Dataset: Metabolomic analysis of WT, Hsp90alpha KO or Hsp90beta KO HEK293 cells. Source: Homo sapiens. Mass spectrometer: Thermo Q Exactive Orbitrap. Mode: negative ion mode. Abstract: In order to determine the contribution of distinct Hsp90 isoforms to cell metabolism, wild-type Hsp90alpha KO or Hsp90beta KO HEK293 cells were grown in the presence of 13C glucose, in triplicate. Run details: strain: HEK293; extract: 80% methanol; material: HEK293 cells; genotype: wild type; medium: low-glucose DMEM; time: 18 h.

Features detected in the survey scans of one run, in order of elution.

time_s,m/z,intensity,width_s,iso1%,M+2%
562,410.048,5.4e4,11,-,-
562,388.053,4.7e4,11,-,-
562,486.034,3.9e4,11,-,-
562,119.040,3.8e4,9,-,-
563,221.997,1.6e5,14,-,-
563,118.970,8.2e4,27,-,-
563,223.994,5.5e4,11,-,-
563,117.929,5.2e4,36,-,-
563,268.024,5.1e4,13,-,-
563,119.947,4.4e4,36,-,-
563,304.000,4.4e4,9,-,-
563,114.934,3.0e4,9,-,-
564,223.020,4.2e5,38,-,-
564,259.130,1.1e5,23,-,-
564,252.066,1.0e5,13,-,-
564,172.142,3.6e4,53,-,-
566,116.973,1.8e5,36,-,-
566,143.024,8.5e4,11,-,-
566,267.079,7.6e4,13,-,-
566,321.080,4.7e4,11,-,-
566,194.906,4.3e4,24,-,-
566,198.975,4.0e4,33,-,-
566,205.051,3.8e4,9,-,-
566,327.088,3.5e4,6,-,-
566,275.054,3.5e4,11,-,-
566,409.104,3.4e4,10,-,-
566,130.042,3.3e4,8,-,-
566,135.945,3.1e4,36,-,-
566,96.988,3.0e4,49,-,-
567,344.102,2.0e5,16,-,-
567,327.100,1.1e5,13,-,-
567,119.039,4.5e4,46,-,-
567,156.027,4.0e4,10,-,-
567,141.023,3.5e4,5,-,-
567,261.059,3.2e4,8,-,-
567,371.160,3.0e4,7,-,-
568,217.030,3.8e5,14,7,-
568,242.052,1.8e5,17,-,-
568,220.049,1.7e5,13,-,-
568,216.036,8.1e4,14,-,-
568,376.071,5.3e4,6,-,-
568,314.119,4.6e4,21,-,-
568,270.024,3.7e4,5,-,-
568,399.093,3.5e4,6,-,-
568,349.119,3.5e4,10,-,-
569,149.055,3.0e5,39,-,-
569,161.045,2.7e5,44,-,-
569,294.068,2.4e5,9,-,-
569,105.038,2.3e5,40,-,-
569,317.090,2.1e5,9,-,-
569,370.054,8.7e4,9,-,-
569,234.047,7.0e4,9,-,-
569,187.080,4.9e4,23,-,-
569,447.120,3.5e4,5,-,-
569,178.051,3.4e4,69,-,-
569,170.997,3.2e4,45,-,-
571,74.024,1.9e5,16,-,-
571,187.097,1.2e5,39,-,-
571,272.074,7.5e4,10,-,-
571,198.049,4.5e4,10,-,-
571,398.119,4.0e4,5,-,-
571,379.146,3.6e4,16,-,-
571,333.118,3.4e4,6,-,-
571,130.015,3.2e4,16,-,-
572,188.021,4.3e5,23,-,-
572,215.040,2.4e5,11,-,-
572,288.051,2.3e5,10,-,-
572,152.044,1.8e5,11,-,-
572,211.039,1.5e5,11,-,-
572,365.116,1.5e5,9,-,-
572,190.018,1.1e5,13,-,-
572,341.072,7.2e4,7,-,-
572,305.095,5.5e4,7,-,-
572,312.141,5.0e4,10,-,-
572,312.130,5.0e4,12,-,-
572,228.039,4.6e4,10,-,-
572,441.103,4.2e4,5,-,-
573,211.084,2.9e5,11,10,-
573,245.043,1.6e5,12,-,-
573,408.162,1.5e5,11,-,-
573,283.103,1.2e5,9,-,-
573,292.072,5.5e4,10,-,-
573,318.150,4.4e4,11,-,-
573,540.216,4.4e4,10,-,-
573,589.219,4.2e4,12,-,-
573,167.035,4.2e4,58,-,-
573,295.108,3.3e4,5,-,-
573,148.040,3.1e4,18,-,-
574,436.165,3.1e5,14,15,-
574,359.100,1.5e5,11,-,-
574,226.058,1.2e5,13,-,-
574,222.044,1.0e5,11,-,-
574,203.104,9.1e4,11,-,-
574,319.127,7.3e4,12,-,-
574,343.122,6.6e4,11,-,-
574,217.119,6.1e4,12,-,-
574,315.131,6.0e4,8,-,-
574,567.238,5.1e4,11,-,-
574,450.160,3.7e4,19,-,-
574,130.046,3.5e4,8,-,-
575,105.019,4.0e5,27,-,-
575,242.080,1.8e5,13,-,-
575,649.309,6.1e4,10,-,-
575,583.202,4.4e4,14,-,-
575,390.175,4.1e4,11,-,-
575,698.312,3.9e4,11,-,-
577,315.142,1.0e5,19,-,-
577,299.087,9.9e4,16,-,-
577,414.170,7.5e4,11,-,-
577,428.215,6.0e4,15,-,-
577,139.984,4.4e4,12,-,-
577,125.044,3.3e4,46,-,-
578,676.331,1.5e5,14,26,-
578,430.148,1.3e5,12,-,-
578,108.029,6.6e4,12,-,-
578,414.183,6.1e4,12,-,-
578,363.097,5.2e4,22,-,-
578,144.111,5.0e4,114,-,-
578,302.101,4.1e4,11,-,-
579,654.346,3.7e5,11,29,-
579,523.270,2.4e5,12,20,-
579,545.253,1.8e5,13,20,-
579,220.082,6.3e4,22,-,-
579,807.405,6.2e4,11,-,-
579,938.479,4.8e4,6,-,-
579,262.128,4.3e4,11,-,-
579,166.994,3.9e4,62,-,-
579,253.217,3.8e4,83,-,-
579,182.021,3.5e4,61,-,-
579,238.050,3.4e4,8,-,-
580,785.423,2.8e5,11,36,-
580,131.059,2.4e5,14,-,-
580,166.039,2.3e5,23,-,-
580,212.024,1.6e5,11,-,-
580,317.130,1.4e5,13,-,-
580,916.499,1.1e5,10,44,-
580,213.026,5.6e4,50,-,-
580,284.110,4.9e4,12,-,-
580,209.067,3.6e4,11,-,-
580,186.902,3.0e4,5,-,-
580,156.001,3.0e4,35,-,-
581,112.052,3.6e5,14,-,-
581,690.325,8.2e4,14,-,-
581,88.043,8.0e4,14,-,-
581,189.088,5.7e4,10,-,-
581,159.030,5.5e4,27,-,-
581,140.072,3.4e4,57,-,-
583,128.010,1.0e5,110,-,-
583,168.036,9.7e4,16,-,-
583,311.109,6.5e4,13,-,-
583,182.046,4.1e4,87,-,-
583,171.041,4.1e4,80,-,-
583,172.142,3.8e4,26,-,-
583,281.248,3.4e4,62,-,-
583,306.150,3.2e4,5,-,-
584,297.108,1.4e5,25,-,-
584,559.249,6.2e4,16,-,-
584,107.630,5.4e4,5,-,-
584,347.088,4.9e4,17,-,-
584,402.159,4.6e4,10,-,-
584,222.098,3.2e4,12,-,-
585,380.190,3.5e5,11,19,-
585,300.130,1.7e5,13,-,-
585,642.334,1.1e5,10,-,-
585,362.103,1.1e5,12,-,-
585,418.137,8.6e4,8,-,-
585,773.410,7.2e4,8,-,-
585,290.088,6.6e4,13,-,-
585,166.062,5.2e4,34,-,-
585,130.042,3.7e4,17,-,-
586,188.068,1.1e5,8,-,-
586,125.024,1.0e5,46,-,-
586,375.153,8.8e4,11,-,-
586,328.125,8.1e4,10,-,-
586,533.241,7.5e4,8,-,-
586,664.316,7.1e4,7,-,-
586,678.347,6.7e4,8,-,-
586,299.105,6.2e4,16,-,-
587,162.041,2.0e5,9,-,-
587,154.055,1.9e5,12,-,-
587,424.154,1.6e5,12,-,-
587,406.126,1.2e5,12,-,-
587,126.031,1.0e5,36,-,-
587,165.051,1.0e5,9,-,-
587,342.119,9.0e4,12,-,-
587,287.076,8.7e4,8,-,-
587,304.152,8.5e4,6,-,-
587,259.105,7.1e4,7,-,-
587,225.062,6.3e4,49,-,-
587,169.051,5.0e4,13,-,-
587,177.030,4.8e4,16,-,-
587,809.422,4.3e4,6,-,-
589,237.109,3.5e5,8,-,-
589,190.072,2.9e5,30,17,22
589,348.139,2.4e5,11,-,-
589,93.335,1.4e5,12,-,-
589,132.030,1.3e5,11,-,-
589,285.131,1.3e5,11,-,-
589,239.040,1.1e5,9,-,-
589,329.040,1.0e5,8,-,-
589,110.036,9.7e4,27,-,-
589,325.126,8.2e4,15,-,-
589,110.072,7.9e4,6,-,-
589,239.067,7.2e4,6,-,-
589,233.078,6.3e4,4,-,-
590,232.065,4.2e5,19,-,-
590,202.083,3.0e5,9,-,-
590,273.120,2.9e5,7,-,-
590,239.077,2.8e5,38,-,-
590,156.066,2.3e5,23,-,-
590,184.073,2.2e5,35,-,-
590,412.142,1.8e5,11,-,-
590,321.113,1.6e5,11,-,-
590,416.201,1.4e5,9,-,-
590,339.142,1.2e5,11,-,-
590,237.124,9.2e4,63,-,-
590,231.082,9.0e4,9,-,-
590,162.077,8.8e4,12,-,-
590,150.020,6.4e4,66,-,-
590,469.131,6.3e4,5,-,-
590,390.148,6.2e4,7,-,-
590,435.173,5.7e4,8,-,-
590,270.003,5.6e4,20,-,-
590,75.640,3.6e4,6,-,-
591,176.009,2.5e5,11,-,-
591,136.051,1.9e5,12,-,-
591,241.217,1.1e5,42,-,-
591,203.029,8.9e4,9,-,-
591,141.056,8.0e4,21,-,-
591,329.139,6.6e4,8,-,-
591,268.104,5.9e4,7,-,-
591,133.014,5.4e4,24,-,-
591,290.062,5.3e4,12,-,-
591,104.085,4.5e4,5,-,-
591,134.559,3.1e4,7,-,-
592,124.040,4.1e5,85,6,-
592,118.042,4.0e5,15,-,-
592,123.048,3.9e5,38,-,-
592,212.021,2.1e5,8,-,-
592,274.124,1.2e5,12,-,-
592,71.014,1.2e5,41,-,-
592,400.131,9.6e4,8,-,-
592,448.153,8.5e4,9,-,-
592,178.007,7.5e4,12,-,-
592,154.051,7.3e4,64,-,-
592,214.018,7.1e4,6,-,-
592,275.065,6.7e4,9,-,-
592,118.033,6.2e4,9,-,-
592,365.051,6.1e4,9,-,-
592,436.142,5.7e4,6,-,-
592,118.062,5.4e4,8,-,-
592,166.497,5.1e4,13,-,-
593,113.024,3.1e5,47,-,-
593,143.035,2.6e5,44,-,-
593,99.009,1.7e5,18,-,-
593,236.065,1.6e5,11,-,-
593,292.069,1.5e5,12,-,-
593,118.086,1.5e5,15,-,-
593,173.082,1.2e5,20,-,-
593,394.114,1.2e5,11,-,-
593,276.040,1.0e5,17,-,-
593,212.075,8.7e4,18,-,-
593,88.038,7.9e4,15,-,-
593,341.094,7.6e4,7,-,-
593,211.134,6.2e4,17,-,-
594,191.067,2.0e5,11,-,-
594,335.077,1.4e5,13,-,-
594,111.009,1.4e5,136,-,-
594,386.083,1.3e5,7,-,-
594,88.043,9.0e4,13,-,-
594,170.043,7.9e4,10,-,-
594,398.094,7.4e4,6,-,-
594,217.058,6.1e4,13,-,-
594,370.151,6.1e4,7,-,-
594,89.037,4.9e4,11,-,-
594,335.067,3.5e4,12,-,-
596,285.064,4.1e5,7,-,-
596,261.063,3.4e5,8,-,-
596,422.094,8.5e4,7,-,-
596,319.099,8.0e4,10,-,-
596,303.002,8.0e4,8,-,-
596,438.128,5.5e4,8,-,-
596,244.094,5.4e4,36,-,-
596,177.092,5.3e4,107,-,-
596,156.912,5.2e4,16,-,-
596,173.118,4.5e4,12,-,-
596,218.006,4.5e4,17,-,-
596,183.102,4.5e4,12,-,-
597,342.074,3.3e5,8,14,-
597,194.049,2.0e5,12,-,-
597,265.047,1.6e5,8,-,-
597,194.059,1.2e5,13,-,-
597,123.020,9.7e4,19,-,-
597,293.093,9.1e4,6,-,-
597,178.062,8.3e4,85,-,-
597,168.030,7.2e4,71,-,-
597,181.026,5.4e4,8,-,-
597,296.092,5.0e4,5,-,-
597,326.091,4.4e4,6,-,-
597,233.068,4.3e4,10,-,-
597,445.158,3.9e4,6,-,-
597,206.057,3.5e4,6,-,-
598,190.015,3.2e5,10,-,-
598,376.045,2.2e5,6,-,-
598,140.035,1.3e5,24,-,-
598,277.059,1.1e5,8,-,-
598,332.111,8.2e4,11,-,-
598,239.082,6.1e4,6,-,-
598,144.078,6.0e4,12,-,-
598,327.046,5.3e4,6,-,-
598,491.093,5.1e4,6,-,-
598,179.014,5.0e4,11,-,-
598,83.647,4.6e4,5,-,-
598,182.021,4.5e4,12,-,-
598,152.996,4.3e4,10,-,-
598,155.035,4.0e4,16,-,-
598,281.248,3.4e4,13,-,-
599,392.040,2.9e5,7,-,-
599,301.059,2.2e5,8,-,-
599,460.167,1.6e5,13,-,-
599,165.971,1.6e5,12,-,-
599,496.178,1.2e5,8,-,-
599,566.145,1.2e5,7,-,-
599,170.997,7.7e4,17,-,-
599,208.985,6.6e4,6,-,-
599,257.005,6.4e4,5,-,-
599,133.052,5.9e4,10,-,-
599,78.958,5.5e4,8,-,-
599,99.045,5.0e4,106,-,-
599,135.020,3.1e4,10,-,-
600,279.077,4.1e5,12,-,-
600,310.091,3.5e5,11,-,-
600,370.058,3.2e5,8,-,-
600,467.089,2.2e5,6,-,-
600,221.025,1.2e5,59,-,-
600,304.071,1.2e5,12,-,-
600,206.010,1.0e5,10,-,-
600,207.938,6.6e4,7,-,-
600,251.148,6.1e4,23,-,-
600,182.059,4.8e4,6,-,-
600,112.513,3.6e4,5,-,-
600,170.082,3.2e4,12,-,-
600,152.072,3.2e4,8,-,-
602,587.162,3.7e5,10,21,-
602,211.001,2.7e5,14,-,-
602,592.106,9.7e4,4,-,-
602,527.088,9.3e4,5,-,-
602,292.059,6.7e4,12,-,-
602,216.018,6.3e4,13,-,-
602,152.046,5.0e4,12,-,-
602,335.095,4.8e4,6,-,-
602,213.150,4.7e4,106,-,-
602,239.067,4.4e4,10,-,-
602,517.054,4.0e4,5,-,-
603,404.104,2.6e5,8,-,-
603,98.967,2.0e5,4,-,-
603,273.000,1.9e5,10,-,-
603,505.106,1.7e5,7,-,-
603,418.001,1.7e5,6,-,-
603,131.071,1.3e5,29,-,-
603,396.018,1.3e5,8,-,-
603,543.016,8.3e4,5,-,-
603,292.036,6.8e4,6,-,-
603,286.978,6.5e4,7,-,-
603,252.055,5.4e4,11,-,-
603,477.146,5.3e4,5,-,-
603,150.056,4.5e4,10,-,-
603,163.015,4.0e4,13,-,-
603,202.026,3.7e4,7,-,-
604,630.127,1.4e5,6,-,-
604,218.103,1.2e5,7,-,-
604,613.126,9.2e4,6,-,-
604,130.426,5.6e4,7,-,-
604,523.029,5.2e4,11,-,-
604,163.040,4.0e4,21,-,-
604,178.051,4.0e4,8,-,-
605,79.957,3.8e5,6,-,-
605,591.141,3.1e5,6,20,-
605,136.892,1.6e5,12,-,-
605,218.078,1.1e5,14,-,-
605,841.185,9.3e4,5,-,-
605,191.056,7.5e4,16,-,-
605,387.114,6.6e4,8,-,-
606,521.033,3.7e5,9,-,-
606,487.178,2.1e5,6,-,-
606,405.119,2.0e5,10,-,-
606,646.054,1.5e5,9,-,-
606,771.076,1.4e5,9,-,-
606,170.046,8.3e4,11,-,-
606,755.147,7.8e4,5,-,-
606,192.051,6.1e4,5,-,-
606,243.099,5.9e4,12,-,-
606,140.072,5.8e4,5,-,-
608,374.036,2.7e5,8,-,-
608,205.082,2.3e5,15,-,-
608,167.021,2.2e5,13,-,-
608,202.072,2.0e5,15,-,-
608,107.225,1.3e5,9,-,-
608,506.122,1.1e5,9,-,-
608,217.048,1.1e5,11,-,-
